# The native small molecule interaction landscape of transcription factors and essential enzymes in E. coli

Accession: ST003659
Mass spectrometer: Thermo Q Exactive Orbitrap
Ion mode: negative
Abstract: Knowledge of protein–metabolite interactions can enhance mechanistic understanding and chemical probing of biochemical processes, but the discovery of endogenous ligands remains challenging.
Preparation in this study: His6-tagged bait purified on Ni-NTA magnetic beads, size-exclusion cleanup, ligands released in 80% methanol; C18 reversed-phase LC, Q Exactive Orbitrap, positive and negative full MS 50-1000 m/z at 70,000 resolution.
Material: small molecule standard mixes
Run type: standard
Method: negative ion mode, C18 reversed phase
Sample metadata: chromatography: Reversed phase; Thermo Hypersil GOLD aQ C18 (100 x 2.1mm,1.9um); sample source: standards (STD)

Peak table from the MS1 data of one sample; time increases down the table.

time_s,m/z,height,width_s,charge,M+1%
9,186.985,5.5e3,11,-,-
9,241.180,4.6e3,8,-,-
9,246.887,4.5e3,8,-,-
11,346.885,7.4e3,9,-,-
11,352.848,5.0e3,7,-,-
12,194.977,5.0e3,14,-,-
12,314.901,4.8e3,7,-,-
12,266.931,4.8e3,8,-,-
12,428.849,4.8e3,9,-,-
12,212.878,4.7e3,12,-,-
12,207.952,3.6e3,6,-,-
14,464.793,7.6e3,7,-,-
14,299.873,6.8e3,14,-,-
15,246.900,5.5e3,10,-,-
15,254.906,5.2e3,11,-,-
15,330.891,4.4e3,10,-,-
15,197.946,4.0e3,9,-,-
16,177.957,6.5e3,16,-,-
16,220.901,6.5e3,11,-,-
16,218.903,6.1e3,11,-,-
16,346.835,6.0e3,6,-,-
16,224.998,4.6e3,10,-,-
16,225.942,4.6e3,12,-,-
17,410.839,5.0e3,8,-,-
17,238.889,4.0e3,4,-,-
18,392.809,7.3e3,11,-,-
18,296.893,6.5e3,9,-,-
18,212.932,3.8e3,7,-,-
21,152.010,3.6e4,6,-,-
21,261.004,3.5e4,14,-,-
21,152.917,2.4e4,6,-,-
21,307.032,2.4e4,4,-,-
21,190.851,1.8e4,3,-,-
21,327.999,1.6e4,7,-,-
21,248.878,1.3e4,4,-,-
21,168.005,1.1e4,4,-,-
22,232.972,9.3e4,4,-,-
22,239.949,9.2e4,6,-,-
22,186.914,8.1e4,6,-,-
22,289.021,7.3e4,4,-,-
